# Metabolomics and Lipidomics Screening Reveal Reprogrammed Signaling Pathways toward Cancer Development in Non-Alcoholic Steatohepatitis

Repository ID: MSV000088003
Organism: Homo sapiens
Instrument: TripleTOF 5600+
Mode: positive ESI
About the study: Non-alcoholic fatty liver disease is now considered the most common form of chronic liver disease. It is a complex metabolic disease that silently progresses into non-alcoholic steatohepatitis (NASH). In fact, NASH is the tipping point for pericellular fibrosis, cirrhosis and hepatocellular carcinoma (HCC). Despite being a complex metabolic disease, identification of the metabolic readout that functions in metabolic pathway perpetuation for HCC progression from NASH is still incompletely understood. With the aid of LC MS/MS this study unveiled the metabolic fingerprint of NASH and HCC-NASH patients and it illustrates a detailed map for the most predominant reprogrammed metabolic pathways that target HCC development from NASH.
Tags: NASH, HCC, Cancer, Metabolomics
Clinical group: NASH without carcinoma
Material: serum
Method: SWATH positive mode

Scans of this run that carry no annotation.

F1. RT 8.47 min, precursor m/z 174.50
strong (>30%): 73.066 84.959 107.049 115.055 120.083 130.089 133.066 135.044 136.077 149.023 160.099 162.113 163.043 163.118 170.093
medium (5-30%): 59.049 77.039 79.055 91.055 103.044 105.069 117.065 145.083 147.091 158.098 159.100 165.091 169.079

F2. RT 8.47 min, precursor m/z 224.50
strong (>30%): 105.001 149.022 159.068 161.061 165.058 205.158 217.107 220.180
medium (5-30%): 57.071 91.054 93.069 95.087 121.064 128.061 129.066 145.101 155.074 158.027 160.073 173.085 177.057 189.126 203.144 206.161 207.033 217.158 219.173 222.108

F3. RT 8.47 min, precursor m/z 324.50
strong (>30%): 89.058 133.085 177.112 296.184 296.684 316.181
medium (5-30%): 69.032 73.027 87.043 120.080 131.071 134.089 155.069 155.097 175.096 199.124 219.122 221.137 243.141 261.147 265.164 273.118 283.176 301.140 304.695 307.114 315.157 316.683

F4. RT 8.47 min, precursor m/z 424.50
strong (>30%): 89.060 133.086 177.116 391.229 405.763 409.194 413.240 415.253 416.248 422.256
medium (5-30%): 87.044 131.070 155.071 195.123 207.033 221.085 295.109 377.201 385.210 396.752 399.263 406.268 407.165 411.220 411.722 414.232 419.250 421.752

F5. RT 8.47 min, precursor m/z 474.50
strong (>30%): 89.060 133.084 177.110 221.084 341.014 429.087 435.252 445.118 452.289 453.206 455.243 459.278 461.294 461.797 467.209 472.278
medium (5-30%): 86.058 147.063 298.237 342.022 369.124 430.089 431.083 446.118 451.193 457.260 459.166 460.292

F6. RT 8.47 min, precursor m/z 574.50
strong (>30%): 133.084 547.331 548.333 564.356 565.360 569.313
medium (5-30%): 89.058 177.111 221.137 265.163 503.300 543.299 549.335 560.322 561.323 566.362 567.359 570.319 571.344 572.360 572.857
weak (<5%): 309.190 562.352

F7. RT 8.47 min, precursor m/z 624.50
strong (>30%): 133.084 177.111 591.356 592.362 608.382 609.388 610.391 613.340
medium (5-30%): 89.058 131.069 134.088 155.069 175.096 221.137 265.164 309.190 353.216 503.303 547.331 587.326 588.331 593.364 604.355 605.359 611.395 614.346 615.342
weak (<5%): 597.764

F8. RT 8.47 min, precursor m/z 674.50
strong (>30%): 669.308 670.312
medium (5-30%): 175.106 289.149 418.191 489.228 490.231 561.177 602.313 646.276 650.392 653.336 654.338 655.279 655.778 656.282 666.272 666.773 667.276 671.309 672.308
weak (<5%): 389.129

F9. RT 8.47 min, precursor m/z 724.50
strong (>30%): 713.339 714.347 719.408
medium (5-30%): 645.328 683.927 692.757 696.427 697.430 700.416 701.419 701.785 702.412 703.418 704.424 705.414 705.924 706.411 707.398 708.421 709.415 709.767 710.437 710.775 715.339 718.427 720.402 721.426 722.421

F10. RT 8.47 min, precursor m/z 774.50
strong (>30%): 752.961 753.458 757.363 758.368 761.464 766.802 767.133 767.470
medium (5-30%): 738.957 739.454 751.438 751.956 752.443 753.961 754.458 757.712 758.049 759.370 760.797 760.955 761.129 761.805 761.954 762.134 762.467 766.472 767.800 768.470

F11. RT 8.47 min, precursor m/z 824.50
strong (>30%): 787.490 793.484 793.997 794.490 798.491 799.489 803.491 803.827 804.165 804.495 806.483 807.475 808.495 808.831 809.001 809.496 810.506 811.496 812.496 816.493 817.002 817.494 819.461 822.442 824.488
medium (5-30%): 787.993 804.831 805.471

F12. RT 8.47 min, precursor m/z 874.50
strong (>30%): 843.026 843.521 854.493 855.506 857.030 862.501 863.016 863.464 864.027 864.537 865.028 865.532 870.521 872.030 872.528
medium (5-30%): 849.520 850.514 851.333 851.506 854.996 857.449 858.490 860.508 861.483 862.019 871.036 871.522 872.205

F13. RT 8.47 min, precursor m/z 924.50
strong (>30%): 907.451 919.563 920.068 920.473 920.557 921.435 922.438
medium (5-30%): 901.997 902.503 903.008 903.508 905.543 906.553 907.543 910.379 910.520 911.035 911.551 912.552 914.557 914.885 915.547 916.535 918.553 919.062 921.069 921.568 922.563

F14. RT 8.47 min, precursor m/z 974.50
strong (>30%): 946.547 950.541 951.538 953.566 954.569 957.534 958.041 958.535 959.034 959.393 959.542 960.071 960.385 960.548 961.082 964.546 965.538 966.041 966.358 966.549 967.529 970.568 971.571 972.542
medium (5-30%): 934.571 935.554 945.559 962.562

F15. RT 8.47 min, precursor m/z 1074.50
strong (>30%): 1050.473 1051.474 1052.477
medium (5-30%): 1053.486 1054.616 1055.607 1058.409 1059.407 1060.400 1068.600 1069.603 1070.601 1070.799 1071.046 1071.294 1071.542 1071.794 1072.044 1072.453
weak (<5%): 1061.109

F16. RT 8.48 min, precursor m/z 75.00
strong (>30%): 59.050
medium (5-30%): 51.022 53.002 60.048 60.082 61.030 69.045 70.066 72.081
weak (<5%): 53.041

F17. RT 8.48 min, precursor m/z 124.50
strong (>30%): 58.065 59.050 118.087
medium (5-30%): 55.053 56.049 59.072 60.045 65.039 67.054 69.071 70.066 72.081 73.065 77.039 78.036 79.053 84.958 91.054 100.076 101.073 107.077 109.009 114.070 115.054 119.088 121.030 121.080 122.077

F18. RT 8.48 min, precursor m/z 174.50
strong (>30%): 84.079 84.957 103.038 105.069 107.085 115.056 132.080 135.043 135.098 149.021 153.129 161.100 162.111 163.037 170.094
medium (5-30%): 59.049 70.063 77.037 91.052 107.046 120.082 131.079 143.079 154.076 157.086 163.081 163.116 165.063

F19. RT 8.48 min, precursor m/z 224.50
strong (>30%): 104.999 149.021 159.062 161.060 165.052 205.157 222.104
medium (5-30%): 91.053 93.068 107.046 117.068 121.029 121.063 129.065 147.074 147.116 150.021 158.023 163.038 177.053 177.126 211.146 212.159 214.089 217.109 219.176 220.172 221.183

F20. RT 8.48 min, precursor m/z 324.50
strong (>30%): 89.059 120.080 133.085 177.112 296.184 316.182
medium (5-30%): 73.027 87.044 121.085 124.080 151.098 155.070 166.088 219.122 221.138 261.135 265.160 296.689 301.145 304.700 305.163 305.195 307.116 309.191 313.157 315.151 316.684 317.188

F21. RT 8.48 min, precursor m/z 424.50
strong (>30%): 89.059 133.086 175.101 177.114 221.086 295.107 405.759 411.234 413.239 413.745 415.253 416.256 421.755 422.255
medium (5-30%): 112.074 195.123 207.036 243.124 265.166 341.024 363.188 365.158 391.197 399.259 409.165 412.227 412.759 420.236

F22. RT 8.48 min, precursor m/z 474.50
strong (>30%): 89.059 133.085 207.031 221.085 341.016 342.021 429.095 435.250 445.120 452.287 453.215 455.250 459.281 460.285 461.296 461.799 472.279
medium (5-30%): 147.064 177.112 369.128 430.086 446.122 452.784 458.272 459.197 461.189 462.300 465.177

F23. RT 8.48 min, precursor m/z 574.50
strong (>30%): 133.084 547.329 564.355 565.360
medium (5-30%): 89.058 177.111 221.136 543.302 548.333 549.334 560.325 566.358 569.313 570.318 572.355 572.861
weak (<5%): 265.159 562.346 571.351

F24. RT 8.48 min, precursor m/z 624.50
strong (>30%): 133.084 177.111 591.356 592.362 608.383 609.389 610.392 613.340
medium (5-30%): 89.058 134.088 175.096 221.137 265.163 309.190 353.216 547.331 587.326 588.328 593.364 604.356 605.363 610.182 611.399 614.345 615.341 622.366
weak (<5%): 87.043 613.715

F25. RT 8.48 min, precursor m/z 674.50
strong (>30%): 669.309
medium (5-30%): 175.106 289.150 389.130 418.193 489.231 490.234 561.179 602.314 646.275 650.397 653.336 654.341 655.284 655.784 656.287 666.272 666.774 667.277 670.313 671.311 672.306
weak (<5%): 656.788

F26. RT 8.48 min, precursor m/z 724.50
strong (>30%): 713.338 714.348
medium (5-30%): 645.333 693.422 696.423 697.424 701.419 701.783 702.294 703.423 704.228 705.425 706.417 707.409 708.416 709.423 709.775 710.286 710.432 710.790 712.430 715.339 718.433 719.406 720.425 721.413 722.419

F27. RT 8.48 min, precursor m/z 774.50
strong (>30%): 757.366 758.381 761.471 766.806 767.140 767.477
medium (5-30%): 739.461 751.451 751.946 752.445 752.964 753.456 753.962 754.446 757.722 758.776 759.369 760.346 760.971 761.138 761.808 762.137 762.471 766.477 767.805 768.472 769.455 771.808

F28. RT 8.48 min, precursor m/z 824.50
strong (>30%): 793.482 794.490 798.496 798.826 800.849 801.474 803.491 803.828 804.163 804.495 804.828 805.476 806.468 807.487 808.499 808.823 808.997 809.497 810.499 811.488 815.498 816.488 816.991 817.495 819.459 821.338 822.451 824.493

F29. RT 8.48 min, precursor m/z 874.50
strong (>30%): 854.500 855.014 855.483 856.500 861.474 862.493 863.018 863.435 863.514 864.031 864.526 865.034 865.473 869.491 870.520 871.539 872.036 872.529
medium (5-30%): 843.026 850.511 851.022 851.508 853.501 857.440 860.474 862.030 871.014 872.880

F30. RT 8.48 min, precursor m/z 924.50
strong (>30%): 898.551 903.527 904.545 907.457 908.474 919.568 920.065 920.479 920.570 921.441 921.573 922.437
medium (5-30%): 901.524 902.007 902.510 903.004 905.068 905.552 910.389 910.554 911.031 911.528 914.555 915.548 916.532 918.556 921.069 922.550

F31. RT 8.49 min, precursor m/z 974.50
strong (>30%): 951.510 952.516 957.528 958.035 958.542 959.389 959.544 960.387 960.556 966.551
medium (5-30%): 950.541 951.045 953.080 953.581 959.043 960.068 961.396 961.549 963.559 964.568 965.017 965.555 966.042 966.363 967.045 967.507 972.036 972.551

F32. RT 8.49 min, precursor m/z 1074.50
strong (>30%): 1050.474 1051.479 1052.486
medium (5-30%): 1053.491 1054.623 1055.618 1058.406 1059.407 1060.406 1061.111 1068.601 1069.612 1070.602 1071.045 1071.295 1071.549 1071.794 1072.457
weak (<5%): 1056.623

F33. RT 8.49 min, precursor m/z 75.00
strong (>30%): 59.050
medium (5-30%): 53.002 60.043 61.031 61.041 69.044

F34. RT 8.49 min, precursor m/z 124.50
strong (>30%): 58.065 118.086
medium (5-30%): 55.055 57.073 59.049 59.073 61.029 65.038 69.069 70.067 72.050 72.081 73.066 77.040 81.070 86.092 91.053 107.086 109.078 114.092 116.067 119.054 119.092 121.030 122.095
weak (<5%): 97.069 105.071 109.010

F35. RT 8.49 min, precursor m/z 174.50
strong (>30%): 93.065 133.065 135.043 145.056 149.022 156.077 157.087 158.096 162.110 163.038
medium (5-30%): 53.035 55.054 65.037 68.995 73.063 88.020 91.054 105.065 106.065 120.079 129.067 143.066 146.081 151.055 161.099 168.086 171.144 172.094

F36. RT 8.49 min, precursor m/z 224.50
strong (>30%): 105.000 149.024 159.066 161.063 165.055 205.158 214.091 220.180
medium (5-30%): 77.039 91.054 93.069 133.102 141.002 144.086 145.104 160.070 177.057 177.130 179.066 199.170 202.088 204.102 209.150 211.145 213.131 217.108 219.181 222.117

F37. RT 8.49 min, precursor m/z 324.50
strong (>30%): 89.058 120.080 133.086 296.185 313.159 316.183
medium (5-30%): 73.028 87.043 121.083 131.071 134.091 155.098 166.089 175.096 177.113 204.110 219.122 221.138 241.138 283.175 296.686 304.698 305.158 307.124 314.153 315.147 316.686 317.124

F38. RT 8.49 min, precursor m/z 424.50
strong (>30%): 89.058 133.084 207.032 295.101 405.758 413.238 415.256 416.257 419.209
medium (5-30%): 87.043 177.112 195.120 199.093 221.082 239.148 327.198 341.017 371.232 375.203 405.165 406.264 409.181 411.217 412.235 413.738 418.196 420.223 421.753

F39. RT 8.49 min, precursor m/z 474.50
strong (>30%): 89.059 133.084 177.113 207.033 221.082 341.018 429.086 435.253 445.120 452.286 453.212 453.344 455.247 459.284 460.280 461.293 461.794 462.290
medium (5-30%): 147.064 435.757 443.767 444.264 451.227 452.791 456.268 467.207 468.284 472.279

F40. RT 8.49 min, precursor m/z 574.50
strong (>30%): 133.085 547.330 564.357 565.361 569.314
medium (5-30%): 89.058 177.111 221.137 265.163 543.300 548.336 549.333 560.328 562.343 566.362 570.314 571.350 572.361 572.861
weak (<5%): 489.227 561.322

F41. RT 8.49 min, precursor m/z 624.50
strong (>30%): 133.083 177.111 591.355 592.360 608.381 609.385 610.387 613.339
medium (5-30%): 89.058 134.088 175.096 221.136 265.163 309.189 353.216 547.327 587.325 588.329 593.363 604.350 605.353 606.351 611.386 614.343 615.339 622.364
weak (<5%): 155.069 178.114

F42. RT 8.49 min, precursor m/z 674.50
strong (>30%): 669.308 670.313
medium (5-30%): 175.106 289.150 418.193 489.230 490.233 561.179 602.315 650.390 653.333 654.336 655.281 655.779 656.285 656.767 666.272 666.774 671.311 672.308
weak (<5%): 389.130 633.360 646.277 667.273

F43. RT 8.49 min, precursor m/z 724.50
strong (>30%): 713.335 714.341
medium (5-30%): 697.430 701.414 701.787 705.416 706.411 708.411 709.773 710.434 710.777 712.433 715.340 716.344 719.419 720.412 720.769 721.416 722.412
weak (<5%): 645.326 693.416 700.416 702.406 704.236 707.415 718.422

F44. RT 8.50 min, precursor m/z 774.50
strong (>30%): 752.962 753.467 757.366 758.385 759.391 761.472 761.806 762.140 766.472 766.807 767.143 767.470
medium (5-30%): 750.951 751.448 752.454 754.456 757.725 758.054 760.460 760.960 761.140 761.964 762.458 765.462 767.806 768.464 769.460 771.469

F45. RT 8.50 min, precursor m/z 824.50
strong (>30%): 787.493 787.995 793.481 794.492 794.988 798.490 798.827 799.492 803.489 803.825 804.161 804.492 804.827 805.467 806.471 807.479 808.493 808.998 809.499 810.507 811.497 812.484 816.490 816.989 817.480 819.496 822.456 824.493

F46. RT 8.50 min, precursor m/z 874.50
strong (>30%): 843.023 843.524 849.526 850.029 854.493 855.504 856.507 857.233 861.495 862.504 863.430 863.519 864.033 864.531 865.025 870.516 871.526 872.035 872.540
medium (5-30%): 841.190 850.510 851.507 853.489 855.008 855.999 857.035 863.022 866.501

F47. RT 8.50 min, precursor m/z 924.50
strong (>30%): 907.451 908.450 919.561 920.073 920.557 921.443 922.449
medium (5-30%): 902.017 902.508 903.008 903.517 904.538 905.061 905.562 906.055 906.559 909.533 910.388 910.492 911.037 911.552 912.539 915.548 916.544 918.559 919.040 920.461 921.570

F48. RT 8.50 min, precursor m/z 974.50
strong (>30%): 934.563 946.574 950.550 951.058 951.543 952.555 953.561 954.090 954.597 957.541 958.041 958.542 959.047 959.384 959.530 960.086 960.391 960.560 961.089 961.573 962.555 965.550 966.049 966.337 966.544 971.568 972.562
medium (5-30%): 956.558

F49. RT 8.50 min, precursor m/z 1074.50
strong (>30%): 1050.479 1051.482 1052.483
medium (5-30%): 1053.488 1054.615 1055.612 1058.404 1059.415 1060.403 1069.600 1070.602 1071.051 1071.302 1071.547 1071.801 1072.455
weak (<5%): 1072.048

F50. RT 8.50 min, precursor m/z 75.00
strong (>30%): 59.049
medium (5-30%): 53.001 69.044 70.063 72.079
weak (<5%): 56.051

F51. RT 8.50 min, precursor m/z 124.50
strong (>30%): 58.064 59.049 118.085
medium (5-30%): 59.071 60.047 65.038 67.053 70.063 72.080 73.063 77.037 84.959 91.052 100.075 108.076 109.009 114.091 115.045 116.067 119.090 121.029
weak (<5%): 55.053 57.069 122.091
